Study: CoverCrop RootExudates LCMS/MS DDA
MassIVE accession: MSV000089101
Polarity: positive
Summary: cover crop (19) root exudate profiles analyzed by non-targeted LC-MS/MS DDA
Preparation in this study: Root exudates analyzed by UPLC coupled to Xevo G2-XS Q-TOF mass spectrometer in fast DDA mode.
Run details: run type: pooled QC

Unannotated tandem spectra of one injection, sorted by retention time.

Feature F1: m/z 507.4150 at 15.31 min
> 25 %	389.7613 242.0228 244.1386 349.1476 467.3002 245.1070 349.2412 462.3443 504.6661 357.1414

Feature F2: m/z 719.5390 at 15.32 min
> 25 %	719.5457
5–25 %	506.3011 459.0848 573.4997 504.3999 607.3519 133.0828 424.9994 420.9785 515.4658 661.4841 431.3048 698.4606 678.9811
≤ 5 %	533.3362 677.9371 369.1588 380.2875 612.4131 385.3730

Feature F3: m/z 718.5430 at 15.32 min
> 25 %	432.9745 589.1086 376.8150 151.1404 329.1961 360.0017 89.0595 207.1464 421.3238 441.0612 455.9254 583.5764 678.4392

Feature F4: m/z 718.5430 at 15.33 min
> 25 %	718.5531
5–25 %	164.9242 711.4243 696.4651 443.0766 679.6309 267.2608 480.4625 559.4974 301.0793 333.1771 700.7077 271.0939 542.6193

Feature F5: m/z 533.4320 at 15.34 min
> 25 %	465.2946 100.1170 517.2925 351.1280 265.1052

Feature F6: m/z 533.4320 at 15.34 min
> 25 %	475.9995 263.0918 291.1324 463.7113 315.1909 492.4716 193.9295 213.0876 273.0793 368.1335

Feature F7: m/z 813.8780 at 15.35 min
> 25 %	813.8793
5–25 %	693.4492 396.9196 595.5289 742.4392 759.5620 339.2386 343.0304 361.1498 688.9318
≤ 5 %	737.4742 785.5730 786.5521

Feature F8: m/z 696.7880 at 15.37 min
> 25 %	679.6664 517.9948 400.2100 566.2057 221.0380 589.7251 674.1314 326.1912 363.0843

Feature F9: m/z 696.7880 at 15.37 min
> 25 %	696.7899 681.4712 156.1434
5–25 %	679.6768 224.9277 443.1029 469.3134 259.1785 481.3095 594.9753 684.3990 274.1455 549.4896 355.2514 678.4996 441.0869

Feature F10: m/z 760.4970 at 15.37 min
> 25 %	760.5029
5–25 %	500.9732 672.9288 386.1230 442.2987 739.9891 441.2488 541.0110 407.1425 483.0250 737.4391 670.4267

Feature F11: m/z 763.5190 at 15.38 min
> 25 %	613.4143 306.2091 438.2973 641.6811 552.2216 669.9327 387.2356 489.8318 737.5328 750.8403 760.5378 99.0838 489.3275 538.5936 603.8947 605.3660
5–25 %	719.5146 722.4819 468.8051 747.4629 750.0120 321.2026 520.4135 639.0803 681.4490 684.5457 524.8442 608.4042 245.0392 451.1123 681.3842

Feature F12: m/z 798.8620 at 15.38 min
> 25 %	798.8613 523.4068
5–25 %	623.1550 652.6040 247.0784 463.1573 604.1606 775.8524 515.8221 529.9161 83.0890 521.4482 306.7504 493.1020 794.1262 450.0178 781.5412 781.7357

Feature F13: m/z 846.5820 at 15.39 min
> 25 %	496.8330 823.5693 473.1053 115.0753 293.2107 225.0948 666.3494 592.5810 395.0763 410.2597 767.5136
5–25 %	416.7516 311.2630 379.7373 764.8924 824.5449 245.1139 655.4764 709.4715 763.9780 810.6467 846.5945

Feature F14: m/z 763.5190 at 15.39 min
> 25 %	747.8649 117.0974 341.2888 189.0507 427.4335 525.6699 450.1295 338.0926 578.1807 187.1265 678.9779 563.5043 352.2234 369.2191 749.4968 745.5386 371.2451 409.7739 564.8939 634.4471 747.3306

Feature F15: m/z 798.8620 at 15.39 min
> 25 %	798.8694 431.4102 483.3911
5–25 %	648.4622 711.6636 562.9221 564.5251 399.1295 309.1999 436.3217 741.5359

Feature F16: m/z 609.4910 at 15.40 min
> 25 %	609.4923
5–25 %	499.0099 341.1479 310.3168 343.3373 249.1622 325.3219 578.3160 353.3614 273.9784 548.9558 552.3389
≤ 5 %	591.5834 578.7966 96.0230

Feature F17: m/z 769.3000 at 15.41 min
> 25 %	746.5115 245.1069 175.1308 719.5099 690.6503 449.3036 762.4955 381.0435 371.2381 446.8400 494.9046 717.6440 559.5947 511.3051 728.9723 765.0756

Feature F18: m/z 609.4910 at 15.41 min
> 25 %	609.4980
5–25 %	326.3301 569.4582 591.5710 277.1177 353.3496 568.4025 569.3951 325.3234 409.2552
≤ 5 %	311.3238 371.3543 387.2529 142.9691 298.2761 325.3073 336.1119 356.0621 400.0061

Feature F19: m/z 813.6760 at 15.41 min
> 25 %	155.1838 813.6739 597.3457 59.0479 470.1734 624.3553 293.6949
5–25 %	624.0967 653.3790 453.7902 579.3787 768.4879 157.1184 186.1175 189.0458 385.0758 541.8887 542.9147 656.9821

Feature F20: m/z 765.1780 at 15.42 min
> 25 %	765.1809
5–25 %	749.5134 449.1903 283.2757 236.2060 417.3005 341.0595 737.4875
≤ 5 %	669.5564 693.6830 175.1353 373.0831 751.3518

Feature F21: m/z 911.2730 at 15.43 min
> 25 %	911.2761 231.1447 284.0648 779.5292
5–25 %	535.3889 893.7371 430.2538 832.8820 773.4710 173.1136 864.3981 233.0954 460.2219 783.7630 826.8904 255.1246 357.0725 669.3776 148.9764 249.1451 373.1043 587.4529 669.1421 827.6085 751.6884

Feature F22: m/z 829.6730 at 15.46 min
> 25 %	346.2844 648.9256 632.6405 175.1393
5–25 %	814.7505 825.2982 203.0726 552.2618 574.4136 585.5648 766.6263 820.5515 566.4786 627.2302 745.6962 311.2672 784.4226 814.9827

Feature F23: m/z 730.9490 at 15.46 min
> 25 %	431.2752 311.2953 503.3091 619.4724 222.1116 550.5048 428.5034 469.2129 179.1290 553.8867 568.3289 576.9098

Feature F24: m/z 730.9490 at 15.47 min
> 25 %	203.0761 488.0752 113.0652 297.1483 447.2848 115.0782 86.8777 380.3701 476.3531 663.4512 436.9774 458.7639 561.2023 551.5009 580.3352 692.5597 719.1835

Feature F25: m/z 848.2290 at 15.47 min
> 25 %	848.2291
5–25 %	792.5858 803.6943 101.0588 774.5745 765.4965 355.0748 429.8511 685.5939 512.4338 394.9902 679.0596 701.0280

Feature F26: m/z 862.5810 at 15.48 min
> 25 %	862.5812
5–25 %	801.2282 262.1489 780.9443 833.2288 834.2307
≤ 5 %	549.3712 147.1185 726.8856 728.6738 816.5451

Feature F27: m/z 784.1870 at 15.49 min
> 25 %	784.1918
5–25 %	346.1934 295.1761 236.1530 329.2000 521.2144 186.1365 477.0812 441.3313
≤ 5 %	714.6172 295.1546 636.7800 716.3978 233.1626 666.5772 57.0332 233.1803 600.7024

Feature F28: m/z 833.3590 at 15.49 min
> 25 %	356.0936 618.4912 357.0706 647.4988 723.4606 309.2871 417.1013 516.8441 611.9135

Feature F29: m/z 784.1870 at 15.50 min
> 25 %	784.1824
5–25 %	244.1802 762.9942 634.9461 467.0118 173.1504 750.4938 379.9074 766.6666 626.2385

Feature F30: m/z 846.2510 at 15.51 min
> 25 %	600.1609 685.4208 550.6179 419.2402 486.3235 116.0737 221.0897 656.6042 392.7584 746.1740 355.1650 491.3174 666.6311 750.1728 351.7206 765.3925 797.5115 829.5206

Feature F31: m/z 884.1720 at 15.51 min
> 25 %	884.1752
5–25 %	770.1566 680.4413 606.4821 242.9274 557.4887 752.2171 798.9982 845.0633 706.9695 359.1303
≤ 5 %	489.4415 622.3895 839.5853 648.4274 809.6875

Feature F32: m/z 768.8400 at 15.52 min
> 25 %	768.8378 702.5811 430.1970
5–25 %	638.9642 682.4700 608.8788 756.1212 686.9999 289.0675 333.0233 746.1829 539.3466 502.2627 173.1222 691.4734 472.1337 653.5101 728.4716

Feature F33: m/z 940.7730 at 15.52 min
> 25 %	940.7686
5–25 %	279.0919 858.9620 714.6288 755.2069 855.6205
≤ 5 %	617.3751 788.9343 792.1755 671.0183 772.9266 277.1761 252.1608 643.5067 816.2820 841.5995 757.4211

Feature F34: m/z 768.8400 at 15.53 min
> 25 %	768.8459 275.2860 685.4362 407.9403 600.3643 433.1694 737.4898 733.1509 445.2950 750.1760 186.1208 725.5883
5–25 %	183.0619 387.2073 687.4263 445.1485 739.5059 440.0239 745.4835 124.0823 558.7205 664.9540 686.4274 469.3546 750.4976 751.0920 283.9759 531.3577 674.4730 755.0692

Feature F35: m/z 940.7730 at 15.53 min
> 25 %	940.7641 279.0889
5–25 %	900.9813 337.2763 756.3671 101.0695 758.9258 768.6627 278.2528 799.1899 427.2577 666.5016 904.8442

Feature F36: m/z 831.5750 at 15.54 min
> 25 %	171.1519 503.1152 831.5690 770.5803 347.2314 573.3923 275.0804 390.3037 549.3458 521.3344 744.5613 417.2944 614.5320 281.0599 441.2941 563.3918 628.9702 754.7098 545.3887 270.9868 504.3179 655.9338 763.6130 771.6832 580.0428 679.4698 824.5450 505.3299

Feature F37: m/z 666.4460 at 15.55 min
> 25 %	610.4156 553.3228 554.3482 248.9926 549.4841
5–25 %	497.2863 497.3000 666.4454 339.1285 258.1644 609.1754 465.2449 498.2813 553.3454 420.1858 468.3114 507.6200 342.2175 609.3952 285.7080 327.1141 417.8230 291.1107 342.7228 467.2981 497.2669 530.1728 583.3827 385.1547 521.3208 233.1887

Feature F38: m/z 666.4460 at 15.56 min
> 25 %	610.4037 554.3394 554.3552 497.2844 553.3268 107.9740 498.2732
5–25 %	552.3318 609.4199 609.3987 235.0046 378.9014 497.2976 101.0592 342.2101 597.9738 498.2386 553.3656 645.3419 552.3533 611.4109 583.8778 371.0324 626.4041 497.2596

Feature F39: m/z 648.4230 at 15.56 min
> 25 %	551.3303 607.3946 552.3394 608.3943 495.2681
5–25 %	552.3172 608.4171 551.3649 496.2667 495.2492 495.2844 553.3433
≤ 5 %	497.2720 534.2327 459.2789 554.7409 478.3248 588.5207 177.0122 499.3660 551.1351 552.2416 566.9730 491.0700 526.9492 607.3434

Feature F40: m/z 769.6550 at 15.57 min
> 25 %	685.4359
5–25 %	732.6094 685.4675 502.4344 686.4265 686.4449 473.1083 600.0587 253.2943 458.3388 535.1159 607.3903 726.4480
